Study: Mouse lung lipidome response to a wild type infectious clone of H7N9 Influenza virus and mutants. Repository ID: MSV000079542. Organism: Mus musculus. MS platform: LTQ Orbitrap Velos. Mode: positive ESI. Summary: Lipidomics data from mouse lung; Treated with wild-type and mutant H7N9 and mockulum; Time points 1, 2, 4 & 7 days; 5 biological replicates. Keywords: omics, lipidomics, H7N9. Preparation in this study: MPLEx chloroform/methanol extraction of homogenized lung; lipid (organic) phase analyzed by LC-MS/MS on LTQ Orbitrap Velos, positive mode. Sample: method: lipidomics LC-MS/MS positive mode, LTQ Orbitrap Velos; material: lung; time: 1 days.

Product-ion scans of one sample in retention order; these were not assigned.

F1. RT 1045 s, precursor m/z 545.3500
184.1945: 17, 372.9908: 4, 456.9763: 4, 464.5341: 5, 482.3758: 15, 485.3428: 6, 486.3325: 38, 487.2531: 9, 500.4708: 19, 527.4452: 40, 528.3867: 100

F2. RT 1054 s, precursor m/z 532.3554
391.2954: 23, 431.2454: 23, 487.3043: 100, 514.4133: 5

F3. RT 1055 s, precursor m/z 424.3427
221.2744: 10, 230.2774: 7, 245.1686: 12, 263.2273: 27, 270.2974: 7, 361.2523: 10, 365.2773: 100, 366.4214: 11, 379.1932: 36, 406.3110: 40, 407.3247: 63

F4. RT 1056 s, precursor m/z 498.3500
104.1071: 52, 105.1104: 18, 184.0733: 100, 185.0769: 39, 186.0777: 31, 480.3351: 10, 498.3455: 25

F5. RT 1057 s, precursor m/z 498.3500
104.0739: 10, 184.0253: 32, 185.0076: 14, 186.0335: 8, 478.3788: 5, 479.4004: 56, 480.3511: 100, 481.0032: 7

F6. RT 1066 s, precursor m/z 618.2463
184.0301: 32, 225.9622: 100, 288.9720: 6, 306.0045: 35, 344.0595: 8, 345.9199: 12, 477.4409: 13, 478.3584: 91, 479.3199: 11, 515.2620: 6, 516.5441: 10, 558.3665: 7, 559.5164: 7, 573.4186: 13, 574.4330: 59, 599.6161: 14, 600.3337: 87, 601.3568: 20

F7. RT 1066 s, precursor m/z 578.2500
102.0914: 6, 104.1071: 80, 184.0734: 6, 262.9408: 26, 268.0036: 53, 281.9822: 5, 283.9987: 14, 294.0194: 8, 322.0143: 100, 459.2484: 6, 489.2303: 14, 507.2407: 13, 518.3177: 6

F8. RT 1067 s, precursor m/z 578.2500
322.0056: 60, 324.0153: 4, 488.2560: 11, 518.3207: 8, 560.2725: 100, 569.9304: 6

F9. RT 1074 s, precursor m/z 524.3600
184.0258: 100, 184.9822: 23, 186.0357: 12, 478.3766: 5, 479.4267: 4, 505.3914: 21, 506.3847: 59

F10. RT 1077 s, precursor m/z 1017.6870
104.1071: 18, 184.0733: 100, 478.3289: 5, 496.3392: 22, 522.3548: 6

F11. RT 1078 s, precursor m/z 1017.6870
478.4206: 17, 496.3641: 100, 504.3870: 7, 510.4408: 6, 522.3643: 92, 536.4159: 5, 625.4871: 43, 679.4623: 7

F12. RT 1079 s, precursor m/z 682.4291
409.3534: 5, 497.3336: 14, 619.3738: 6, 632.3942: 100, 637.4343: 4, 664.4565: 16

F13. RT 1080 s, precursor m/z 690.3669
184.0776: 8, 496.3494: 100, 497.0673: 6, 505.4053: 23, 518.3787: 6, 531.4595: 7, 549.5203: 11, 550.3176: 5, 575.6106: 7, 592.5855: 6, 629.9393: 6, 631.3428: 29, 632.3752: 5, 645.0101: 5, 652.3455: 8, 654.2722: 9, 672.4770: 29, 673.4613: 10

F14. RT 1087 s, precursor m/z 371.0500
128.9441: 7, 147.0398: 7, 194.9590: 20, 241.0636: 10, 259.0769: 31, 268.2924: 5, 269.0101: 4, 295.0020: 8, 311.0994: 16, 325.1615: 4, 328.9616: 85, 330.1419: 100, 353.1317: 20, 355.0331: 13

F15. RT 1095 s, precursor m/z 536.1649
147.0657: 7, 149.0449: 71, 167.0555: 14, 221.0844: 15, 223.0637: 8, 225.0430: 9, 239.0949: 6, 281.0513: 83, 299.0620: 100, 326.9661: 11, 341.0182: 9, 344.9764: 35, 359.0290: 12, 415.0367: 16

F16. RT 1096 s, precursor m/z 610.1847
149.0450: 15, 184.0733: 29, 221.0843: 27, 239.0949: 13, 266.9986: 6, 281.0515: 15, 285.0098: 28, 299.0622: 18, 344.9765: 4, 355.0700: 100, 400.9850: 11, 415.0365: 8, 418.9965: 6

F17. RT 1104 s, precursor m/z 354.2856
103.0592: 100, 175.0076: 76, 266.9375: 4, 309.2476: 6, 336.2551: 11, 337.1978: 39

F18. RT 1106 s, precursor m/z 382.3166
103.0251: 100, 175.0045: 57, 308.2168: 6, 322.1873: 4, 336.7125: 10, 337.3232: 21, 364.2041: 48, 365.2917: 13

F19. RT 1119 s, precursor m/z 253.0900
125.0860: 5, 137.1212: 5, 169.1992: 8, 175.0854: 10, 177.0439: 5, 193.0673: 14, 195.1038: 42, 197.1689: 13, 207.2075: 6, 211.0044: 81, 217.1777: 19, 235.2127: 100

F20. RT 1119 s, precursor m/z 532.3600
319.1094: 16, 375.1721: 100, 391.3125: 7, 431.2347: 21

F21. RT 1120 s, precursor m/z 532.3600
389.3507: 6, 390.3453: 7, 391.3143: 46, 431.2204: 25, 486.6606: 7, 487.3364: 100, 514.3771: 11, 515.4503: 6

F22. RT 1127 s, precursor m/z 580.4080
183.9923: 100, 364.2833: 7, 439.2612: 26, 481.1848: 6, 482.4228: 14, 498.3283: 4, 499.3038: 4, 517.3540: 8, 519.3005: 4, 520.4030: 10, 522.3245: 53, 535.4095: 31, 562.2561: 47, 563.4570: 8

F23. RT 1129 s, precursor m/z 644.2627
225.9028: 15, 306.0105: 5, 504.4251: 15, 581.3732: 5, 585.4171: 7, 600.4329: 20, 608.3305: 5, 626.2620: 100, 627.4008: 18

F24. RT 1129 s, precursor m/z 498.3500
104.1072: 61, 105.1105: 21, 184.0734: 100, 185.0771: 41, 186.0778: 33, 437.2039: 13, 480.3362: 19, 498.3457: 56

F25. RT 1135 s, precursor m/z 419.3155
127.0268: 57, 148.9937: 8, 265.1713: 15, 275.1612: 100, 293.2368: 45, 331.2404: 7, 345.4064: 7, 356.1832: 15, 358.9973: 8, 361.1236: 16, 363.0981: 16, 374.2889: 21, 376.9587: 7, 384.2723: 7, 387.2511: 52, 401.2868: 77, 402.2866: 15, 403.1148: 15

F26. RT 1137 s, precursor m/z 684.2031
104.1072: 44, 146.9815: 9, 149.0450: 49, 167.0553: 9, 184.0735: 53, 221.0842: 41, 225.0431: 42, 239.0947: 18, 281.0516: 17, 285.0100: 32, 299.0622: 22, 324.9883: 7, 341.0185: 72, 355.0703: 31, 359.0291: 100, 400.9841: 15, 418.9945: 9, 485.2640: 80

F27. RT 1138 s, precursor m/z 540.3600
104.1071: 84, 184.0733: 100, 522.3540: 14, 540.3659: 61

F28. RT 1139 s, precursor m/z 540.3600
183.9617: 17, 477.3438: 10, 495.4163: 10, 522.3779: 100, 523.3185: 33

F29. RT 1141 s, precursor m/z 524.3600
184.0310: 33, 185.0206: 12, 186.0019: 6, 463.2426: 6, 479.2527: 6, 504.4940: 4, 505.4194: 74, 506.4297: 100

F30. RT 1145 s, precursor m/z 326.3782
99.1218: 2, 174.9682: 5, 183.1792: 2, 250.0351: 2, 251.0599: 37, 266.1517: 3, 267.1001: 19, 268.0444: 3, 280.2029: 3, 281.2366: 10, 284.1925: 5, 285.0762: 32, 286.0372: 3, 290.3072: 2, 291.2939: 2, 308.2849: 14, 309.2069: 7, 326.3768: 100

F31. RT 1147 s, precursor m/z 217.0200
83.1195: 4, 129.1731: 6, 147.1711: 10, 155.0386: 17, 157.0995: 64, 158.0756: 8, 160.1844: 4, 172.0874: 6, 173.0814: 34, 175.0623: 10, 176.0478: 100, 193.9348: 7, 199.0545: 76, 200.2008: 7

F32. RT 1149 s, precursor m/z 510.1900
104.1072: 17, 180.8678: 5, 184.0732: 100, 211.0411: 4, 223.0628: 17, 225.0590: 6, 240.9470: 4, 251.1876: 4, 277.7719: 5, 281.0490: 6, 283.0484: 12, 300.0579: 5, 301.0594: 12, 334.0391: 7, 357.0682: 5, 496.6982: 4

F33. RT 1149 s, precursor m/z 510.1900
148.9990: 5, 223.0341: 5, 225.0467: 4, 297.0725: 5, 299.0941: 9, 371.1327: 4, 372.0869: 4, 373.1158: 22, 447.1519: 54, 465.0226: 100, 492.3897: 5

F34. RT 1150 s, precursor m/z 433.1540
215.0626: 10, 222.9738: 6, 244.9672: 8, 271.1501: 13, 279.0374: 27, 320.9616: 26, 322.8827: 4, 335.1111: 100, 377.0441: 90

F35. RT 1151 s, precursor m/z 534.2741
433.2072: 100, 478.2418: 40, 489.2092: 15

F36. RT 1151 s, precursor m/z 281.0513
265.0202: 12, 266.9997: 2, 281.0516: 100

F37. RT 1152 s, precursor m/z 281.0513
179.0415: 7, 207.1687: 7, 221.0128: 6, 223.1460: 7, 235.2538: 8, 245.1805: 22, 246.2747: 10, 262.1705: 7, 263.1617: 100, 264.1895: 22

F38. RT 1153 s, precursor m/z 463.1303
192.9976: 4, 197.1243: 4, 297.1024: 6, 333.2194: 5, 403.2643: 5, 418.4554: 6, 419.3399: 6, 420.2810: 15, 444.2912: 21, 445.2530: 47, 446.1232: 100

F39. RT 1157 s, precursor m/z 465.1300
113.1083: 6, 213.0362: 28, 259.0247: 100, 308.2401: 5, 391.3809: 6, 405.3133: 4, 409.1952: 35, 419.2427: 8, 420.3433: 20, 446.4288: 6, 447.3764: 20, 448.1958: 17

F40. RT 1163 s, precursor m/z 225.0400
179.1251: 9, 181.1150: 5, 182.9825: 19, 189.1548: 11, 197.0601: 4, 207.0677: 68, 208.1337: 7, 208.9363: 100

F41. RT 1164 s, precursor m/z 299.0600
199.0370: 7, 225.1862: 5, 239.1540: 14, 253.1749: 8, 254.2303: 6, 257.0940: 6, 263.3091: 8, 267.2741: 14, 281.0923: 25, 282.2747: 13, 283.0424: 100, 283.8575: 4

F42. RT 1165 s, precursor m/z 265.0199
81.0646: 8, 123.1237: 9, 137.1162: 7, 149.0862: 13, 151.1988: 8, 163.1225: 13, 165.0731: 6, 167.0471: 6, 177.1335: 6, 193.0660: 12, 205.1573: 12, 207.1616: 11, 219.1246: 8, 223.0109: 7, 229.1630: 14, 237.2023: 6, 247.2504: 100, 248.1711: 11

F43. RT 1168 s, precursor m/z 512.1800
225.0686: 5, 299.1341: 5, 373.1056: 8, 374.1163: 7, 375.0709: 15, 448.1723: 5, 449.1292: 64, 456.2394: 18, 465.5432: 5, 466.9818: 100, 493.3990: 10, 494.4455: 11, 495.4191: 9

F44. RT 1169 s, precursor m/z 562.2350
308.2267: 17, 341.3466: 19, 364.2511: 21, 390.2810: 35, 421.3525: 23, 433.2683: 17, 461.3066: 21, 481.2973: 15, 499.2788: 39, 501.1192: 13, 502.2474: 15, 503.3669: 43, 504.3160: 27, 506.2589: 39, 513.8568: 14, 517.2137: 37, 544.3262: 100, 545.4463: 15

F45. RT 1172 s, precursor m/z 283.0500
177.1316: 5, 223.1912: 6, 225.1287: 9, 227.1329: 9, 237.1092: 4, 241.0760: 5, 241.9657: 6, 247.1955: 14, 264.2570: 10, 265.1743: 100, 266.1807: 6, 267.0985: 10

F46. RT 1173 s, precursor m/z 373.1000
116.9677: 7, 152.9973: 5, 187.0959: 6, 196.0394: 10, 197.0403: 12, 268.9970: 18, 283.2635: 64, 284.2662: 18, 285.0093: 21, 286.0101: 16, 287.0065: 100, 357.0675: 70

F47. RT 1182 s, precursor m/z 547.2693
221.1490: 5, 293.1861: 15, 353.0294: 12, 361.3063: 6, 417.0098: 7, 442.2972: 7, 445.6835: 7, 446.3383: 6, 484.3882: 9, 487.1114: 17, 489.2607: 20, 491.3864: 6, 501.4147: 6, 502.3653: 15, 503.1234: 6, 511.2451: 6, 529.2650: 100, 530.4608: 33

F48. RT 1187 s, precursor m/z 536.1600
147.0656: 5, 149.0449: 63, 167.0553: 11, 173.0807: 7, 184.0733: 8, 221.0844: 14, 223.0635: 11, 225.0427: 5, 239.0944: 6, 281.0512: 85, 299.0619: 100, 326.9655: 8, 341.0179: 10, 344.9764: 25, 359.0283: 16, 415.0367: 42

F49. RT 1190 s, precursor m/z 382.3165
102.8803: 4, 103.0755: 100, 183.8135: 4, 329.2261: 4, 364.3294: 7, 382.3196: 9

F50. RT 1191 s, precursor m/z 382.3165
103.0657: 100, 175.0800: 60, 322.1804: 8, 337.1518: 33, 346.3836: 6, 347.3798: 5, 364.3217: 45, 365.2964: 12

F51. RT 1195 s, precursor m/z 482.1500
104.1071: 100, 105.1102: 9, 181.0258: 6, 184.0732: 17, 240.0994: 9, 241.1026: 6

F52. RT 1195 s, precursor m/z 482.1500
104.0373: 100, 105.0474: 9, 124.9764: 4, 181.0177: 15, 184.0895: 11, 240.1170: 23, 241.0635: 16, 341.3350: 15, 419.2308: 16, 421.3066: 11, 422.3047: 8, 436.4201: 5, 437.4077: 29, 463.4710: 9, 464.3153: 70, 465.3631: 66

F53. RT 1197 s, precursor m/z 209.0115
111.0763: 4, 137.1732: 5, 147.0964: 6, 149.1917: 15, 150.0881: 4, 153.0886: 5, 163.1548: 11, 167.0560: 12, 181.0356: 7, 191.1182: 100, 191.9662: 6, 193.0742: 41

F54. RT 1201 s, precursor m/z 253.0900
97.1230: 6, 125.0388: 6, 153.0600: 6, 169.1238: 8, 174.9973: 5, 177.1218: 8, 193.1454: 14, 195.1102: 41, 197.0878: 10, 207.1671: 17, 210.9097: 71, 217.1755: 25, 225.1588: 8, 235.1602: 100, 235.9654: 6

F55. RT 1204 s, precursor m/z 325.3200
109.1011: 38, 123.1169: 25, 135.1170: 13, 184.8902: 16, 307.2032: 20, 307.2599: 18, 309.9653: 13, 325.3223: 100

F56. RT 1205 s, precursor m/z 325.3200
109.1325: 4, 123.1398: 5, 137.1386: 4, 167.1076: 5, 197.1719: 5, 205.0600: 5, 237.1337: 8, 263.0836: 4, 265.2408: 6, 267.2188: 12, 269.1656: 6, 280.2734: 22, 281.1746: 6, 283.1321: 10, 289.2798: 7, 307.2441: 100, 308.2721: 19

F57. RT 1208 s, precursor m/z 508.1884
148.9649: 7, 166.9842: 7, 223.0118: 13, 297.0235: 17, 371.0485: 33, 445.0952: 57, 463.0240: 100

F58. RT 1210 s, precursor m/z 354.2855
103.0531: 100, 175.0536: 66, 267.0193: 7, 309.2239: 6, 336.2943: 14, 337.2498: 33

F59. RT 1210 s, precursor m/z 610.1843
149.0449: 17, 184.0732: 6, 221.0844: 27, 239.0950: 13, 266.9996: 5, 281.0513: 15, 285.0098: 28, 299.0621: 18, 355.0700: 100, 400.9850: 11, 415.0368: 9, 418.9958: 5

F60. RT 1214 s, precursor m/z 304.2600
189.2065: 7, 203.1816: 8, 241.1727: 7, 259.2326: 10, 269.1787: 17, 286.2464: 40, 287.2034: 100, 288.0327: 8

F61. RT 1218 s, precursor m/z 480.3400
104.0095: 19, 180.9516: 11, 184.0978: 4, 240.0096: 18, 273.0208: 7, 274.0256: 4, 339.2368: 38, 417.2136: 10, 435.2720: 18, 462.2845: 100

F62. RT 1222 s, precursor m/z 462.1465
97.0645: 5, 100.1123: 22, 120.9666: 5, 176.9922: 13, 195.0024: 5, 341.3042: 6, 359.0288: 5, 401.2427: 6, 417.2403: 5, 418.2410: 64, 419.2493: 100

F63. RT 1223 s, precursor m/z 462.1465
377.2329: 6, 399.1844: 5, 401.2621: 9, 417.2120: 7, 418.2955: 30, 419.2517: 21, 443.4186: 4, 444.3951: 26, 445.1365: 100, 453.7806: 4

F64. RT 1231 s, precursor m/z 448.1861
371.0533: 11, 372.0695: 100, 393.0676: 5, 403.3748: 11, 404.0950: 34, 431.2482: 19, 433.0813: 4

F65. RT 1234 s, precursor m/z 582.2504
244.9974: 5, 321.0287: 12, 377.0914: 60, 433.1537: 100

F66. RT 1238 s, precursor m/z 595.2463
195.0374: 15, 353.1598: 14, 421.1246: 14, 454.3118: 14, 488.1508: 29, 513.2485: 15, 519.4343: 25, 532.4162: 40, 534.7935: 24, 535.4198: 19, 537.3530: 41, 549.7805: 19, 550.6212: 17, 576.3948: 20, 577.3910: 100, 578.4075: 38, 585.6140: 15, 586.5928: 32

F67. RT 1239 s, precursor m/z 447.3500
99.0098: 15, 141.0266: 58, 148.9837: 9, 289.1440: 100, 307.1140: 25, 384.2964: 5, 387.2632: 6, 402.2534: 7, 429.4048: 23, 430.3766: 6, 431.1011: 90, 447.3464: 12

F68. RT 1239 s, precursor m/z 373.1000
283.2635: 100, 284.2668: 26, 287.0070: 7, 357.0677: 5

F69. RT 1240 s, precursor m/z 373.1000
283.3001: 51, 284.2753: 14, 357.0760: 100

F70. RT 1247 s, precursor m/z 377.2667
109.1014: 4, 133.0866: 5, 147.0205: 38, 165.0309: 12, 175.0162: 7, 241.0622: 6, 321.0288: 94, 377.2670: 100

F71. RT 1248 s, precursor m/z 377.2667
195.1619: 14, 289.1683: 4, 317.1583: 7, 321.0675: 100, 322.0998: 9, 332.1935: 8, 359.2973: 35, 360.3006: 11

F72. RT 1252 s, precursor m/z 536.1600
104.1071: 14, 147.0656: 4, 149.0449: 46, 167.0554: 9, 173.0808: 18, 184.0733: 29, 221.0843: 11, 223.0636: 10, 239.0948: 5, 281.0514: 83, 299.0620: 100, 326.9651: 5, 341.0182: 10, 344.9765: 13, 359.0289: 16, 364.2609: 6, 415.0370: 60, 503.1068: 10

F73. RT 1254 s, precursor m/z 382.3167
103.0299: 100, 175.0122: 69, 322.2730: 6, 336.2806: 4, 337.2502: 24, 347.2841: 5, 364.2503: 39, 365.3054: 8

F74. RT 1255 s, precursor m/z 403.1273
110.8713: 4, 123.1175: 6, 197.0779: 6, 202.2161: 6, 255.1187: 5, 267.2683: 11, 283.2635: 100, 284.2666: 34, 343.1926: 9
